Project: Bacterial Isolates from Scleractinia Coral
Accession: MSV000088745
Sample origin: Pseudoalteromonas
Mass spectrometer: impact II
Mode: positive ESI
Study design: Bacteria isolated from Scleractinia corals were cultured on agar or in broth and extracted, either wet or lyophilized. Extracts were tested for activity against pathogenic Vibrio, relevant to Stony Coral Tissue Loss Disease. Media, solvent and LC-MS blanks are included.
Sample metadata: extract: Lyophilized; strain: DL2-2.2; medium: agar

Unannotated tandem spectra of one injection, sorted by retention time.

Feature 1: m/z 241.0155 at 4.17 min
223.9895 46
221.9911 26
143.0725 100
86.0963 4

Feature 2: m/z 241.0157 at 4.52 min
223.9889 51
221.9907 27
143.0728 100
117.0583 4
86.0968 4
84.0453 4

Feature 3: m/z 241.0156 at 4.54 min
223.9890 60
221.9913 29
143.0725 100
86.0963 3

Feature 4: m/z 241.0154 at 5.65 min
224.9921 8
223.9890 80
221.9910 43
144.0760 18
143.0729 100
117.0576 6

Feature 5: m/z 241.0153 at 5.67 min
224.9922 8
223.9890 78
221.9909 42
144.0761 18
143.0729 100
117.0575 6
115.0542 4

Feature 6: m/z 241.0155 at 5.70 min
224.9922 8
223.9888 73
221.9908 40
144.0759 18
143.0727 100
117.0573 5

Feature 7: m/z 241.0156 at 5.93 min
223.9893 52
221.9917 31
143.0728 100
117.0570 4

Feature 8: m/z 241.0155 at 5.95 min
223.9888 74
221.9911 35
143.0727 100
115.0546 3

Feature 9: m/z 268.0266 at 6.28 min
268.0261 19
266.0282 13
223.9889 52
221.9908 39
143.0726 100
136.0614 5

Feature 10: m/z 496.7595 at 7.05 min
496.7592 100
494.7733 17
463.7362 8
336.8317 14
142.1592 20
86.0971 8
70.0646 5

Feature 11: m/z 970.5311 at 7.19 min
970.5303 100
953.5063 2
925.5099 1
897.5149 1

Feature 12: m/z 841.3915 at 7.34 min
841.3894 100
470.2382 4
465.2186 15
318.1812 16
263.1388 39
257.0926 6
217.0638 7
205.0967 6
180.1018 3
165.0692 4
86.0966 26

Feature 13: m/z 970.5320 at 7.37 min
970.5299 100
953.5054 2
936.4838 1
925.5103 1
897.5141 2

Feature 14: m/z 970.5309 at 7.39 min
970.5309 100
953.5064 2
936.4843 1
925.5107 1
897.5149 2

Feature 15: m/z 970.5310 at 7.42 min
970.5311 100
953.5068 2
936.4843 1
925.5106 1
897.5165 2

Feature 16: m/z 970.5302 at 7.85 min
970.5324 100
953.5067 3
936.4876 1
925.5111 1
897.5161 2

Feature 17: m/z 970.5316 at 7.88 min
970.5306 100
953.5051 2
936.4843 1
925.5115 1
897.5156 2

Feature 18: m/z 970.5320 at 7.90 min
970.5298 100
953.5055 2
925.5097 1
897.5127 2
495.2924 1

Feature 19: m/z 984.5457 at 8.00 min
984.5460 100
982.5298 1
967.5206 2
939.5247 1
911.5297 1

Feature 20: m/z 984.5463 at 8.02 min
984.5478 100
982.5309 2
967.5214 2
939.5268 1
911.5317 2

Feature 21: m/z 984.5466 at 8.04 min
984.5469 100
982.5300 1
967.5224 2
939.5259 1
911.5312 2

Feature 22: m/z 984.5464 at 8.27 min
984.5493 100
967.5215 3
950.4999 1
939.5252 1
911.5311 2

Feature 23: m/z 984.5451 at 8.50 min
984.5462 100
967.5209 2
939.5242 1
911.5299 2

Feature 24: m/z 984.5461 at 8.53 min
984.5456 100
967.5201 2
939.5242 1
911.5302 1

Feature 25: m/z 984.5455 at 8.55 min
984.5460 100
967.5216 2
939.5245 1
911.5307 1

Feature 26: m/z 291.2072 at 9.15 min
291.2065 100
247.2165 15
178.1595 20
108.0819 5

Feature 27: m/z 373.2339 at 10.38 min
302.1863 93
292.2019 93
209.1290 97
176.0702 100
125.0702 29

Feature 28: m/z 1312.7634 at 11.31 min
1312.7629 9
875.5131 41
438.2604 100
420.2501 18
297.2416 32

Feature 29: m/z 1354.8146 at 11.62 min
1354.8124 18
903.5447 22
452.2761 100
311.2571 75

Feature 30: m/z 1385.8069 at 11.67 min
903.5449 33
452.2774 38
311.2577 100

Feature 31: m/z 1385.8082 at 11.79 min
1385.8160 4
903.5466 51
452.2777 100
434.2667 15
311.2581 34

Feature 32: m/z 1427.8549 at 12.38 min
1427.8579 5
931.5758 46
466.2924 100
448.2819 16
325.2732 24

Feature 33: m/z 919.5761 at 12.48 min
919.5747 17
466.2916 54
454.2918 44
338.2217 4
325.2734 42
313.2732 100
216.0632 5

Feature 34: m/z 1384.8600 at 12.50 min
1384.8602 18
931.5758 19
919.5759 30
466.2925 100
454.2927 32
448.2822 13
338.2225 5
325.2735 23
313.2738 29

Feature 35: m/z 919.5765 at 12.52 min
919.5763 31
466.2918 100
454.2924 78
448.2826 4
436.2810 4
393.2411 4
338.2223 14
325.2735 73
313.2737 89
294.2802 5
216.0628 9
155.0096 4

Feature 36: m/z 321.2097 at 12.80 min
309.1831 14
266.1281 3
252.1126 100
220.1688 30
94.0656 5

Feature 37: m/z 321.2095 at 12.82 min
309.1839 14
294.1598 3
289.1836 4
252.1127 100
236.1180 3
220.1698 20
94.0651 4

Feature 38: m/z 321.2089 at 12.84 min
309.1839 16
289.1831 6
287.2047 5
252.1130 100
236.1187 3
220.1695 9
97.1012 3
83.0855 4

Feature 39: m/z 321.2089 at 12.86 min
309.1836 15
289.1830 5
287.2033 5
252.1128 100
236.1189 4
220.1693 7

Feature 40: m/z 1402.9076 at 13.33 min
1402.9072 12
935.6071 35
468.3086 100
450.2987 15
338.2234 10
327.2891 19

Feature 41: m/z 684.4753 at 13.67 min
355.2274 18
352.2380 100

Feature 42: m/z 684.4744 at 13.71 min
355.2269 11
352.2379 100
234.1479 4

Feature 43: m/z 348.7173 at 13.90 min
337.2148 21
292.1445 8
252.1130 100
236.1182 3
175.0862 4

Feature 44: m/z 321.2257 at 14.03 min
309.1837 15
294.1581 3
252.1124 100
236.1186 4
133.0647 8
107.0491 7

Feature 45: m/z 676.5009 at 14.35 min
512.3714 18
351.2505 32
348.2423 29
338.2225 100
230.1349 23
112.0283 3

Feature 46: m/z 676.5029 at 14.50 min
512.3721 34
351.2502 100
348.2422 72
338.2231 4
230.1344 14

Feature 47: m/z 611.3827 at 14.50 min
611.3806 89
311.2574 41
301.1309 100
283.1206 8
221.1649 47
203.1540 29
150.1274 18
95.0850 4

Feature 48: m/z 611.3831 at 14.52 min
611.3805 98
375.1673 3
311.2573 40
301.1311 100
283.1212 9
221.1644 47
203.1536 26
135.1171 3
121.1010 4
95.0855 5

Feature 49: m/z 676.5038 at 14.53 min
512.3721 36
351.2502 100
348.2420 73
338.2233 3
230.1349 13

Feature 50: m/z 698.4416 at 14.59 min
698.4414 33
557.4221 15
338.2232 8
273.1884 100
245.1932 7
234.1489 6
109.1010 3
97.1014 4
95.0855 4

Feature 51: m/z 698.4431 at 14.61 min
698.4421 34
557.4236 17
338.2237 8
273.1883 100
245.1933 6
234.1485 4
97.1016 5

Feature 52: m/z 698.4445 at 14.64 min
698.4413 35
557.4223 17
273.1881 100
245.1569 7
95.0855 4

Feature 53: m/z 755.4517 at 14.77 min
755.4514 12
740.4864 9
599.4668 6
583.4388 32
363.2545 3
307.2269 20
289.2162 63
273.1878 100
261.2213 7
245.1931 7
123.1163 3
95.0853 4
83.0855 3

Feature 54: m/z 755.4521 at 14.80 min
755.4521 11
740.4832 5
617.4765 3
599.4672 4
583.4387 31
307.2267 14
289.2163 38
273.1880 100
245.1929 7
95.0849 3

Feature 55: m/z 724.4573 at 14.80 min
724.4579 34
583.4384 13
338.2233 6
273.1879 100
245.1933 5
109.1009 3
95.0856 3
83.0854 3

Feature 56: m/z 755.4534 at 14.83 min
755.4498 12
583.4377 36
307.2267 6
289.2158 23
273.1877 100
245.1932 6
109.1010 3
97.1010 4
83.0851 3

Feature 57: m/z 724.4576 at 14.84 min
724.4565 30
583.4379 13
274.1913 15
273.1879 100
245.1928 6

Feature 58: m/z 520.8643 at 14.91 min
362.7316 52
292.2229 100
273.1882 93
142.0261 63
109.1018 4
95.0858 7
69.0705 5

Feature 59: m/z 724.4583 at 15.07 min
724.4570 32
583.4380 12
273.1877 100
245.1933 5

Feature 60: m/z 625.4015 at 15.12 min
625.3966 100
623.0309 25
325.2740 24
315.1473 49
311.2575 16
301.1311 90
283.1200 5
235.1800 22
221.1644 24
203.1538 13
150.1278 12
95.0852 4

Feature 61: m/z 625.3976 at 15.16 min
625.3970 93
623.0323 16
325.2751 33
301.1314 100
235.1809 10
221.1654 43
203.1545 26
150.1277 15
121.1013 4
97.1019 4

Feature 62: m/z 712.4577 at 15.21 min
712.4570 24
571.4380 11
338.2224 22
301.2196 3
274.1914 16
273.1881 100
245.1935 6

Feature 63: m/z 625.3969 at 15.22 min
625.3964 94
623.0325 16
325.2736 39
301.1308 100
221.1644 50
203.1542 28
150.1282 17
81.0696 4

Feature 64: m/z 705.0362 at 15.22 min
533.3944 12
365.2657 100
362.2575 21
237.1426 4

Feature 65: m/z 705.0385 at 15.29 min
533.3947 12
365.2654 100
362.2578 22
237.1428 3

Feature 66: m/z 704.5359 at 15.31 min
533.3953 26
365.2656 100
362.2577 48
237.1423 9

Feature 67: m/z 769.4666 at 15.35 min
769.4658 14
597.4538 36
307.2261 8
289.2156 27
273.1878 100
261.2200 4
245.1924 6
109.1012 4
97.1011 3

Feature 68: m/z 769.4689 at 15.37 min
769.4665 12
597.4531 29
307.2254 5
289.2157 19
273.1877 100
245.1932 5
109.1011 3
95.0857 4
83.0854 3

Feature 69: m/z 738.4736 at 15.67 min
738.4713 28
597.4531 10
301.2191 16
274.1910 16
273.1878 100
245.1927 6
97.1008 3

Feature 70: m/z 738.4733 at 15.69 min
738.4718 35
597.4536 12
301.2194 13
273.1878 100
245.1934 6
97.1013 3

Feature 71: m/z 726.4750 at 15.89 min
726.4716 47
585.4532 17
352.2382 18
338.2228 17
301.2202 32
273.1885 100
97.1011 5

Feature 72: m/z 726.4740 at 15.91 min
726.4714 45
585.4542 13
352.2366 19
338.2238 16
301.2190 20
273.1881 100
95.0862 4

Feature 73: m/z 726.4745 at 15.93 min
726.4692 45
585.4509 12
352.2382 21
338.2230 21
301.2186 19
273.1881 100
109.1011 4

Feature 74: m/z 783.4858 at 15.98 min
783.4822 15
611.4684 33
301.2194 100
273.2268 7
97.1020 5
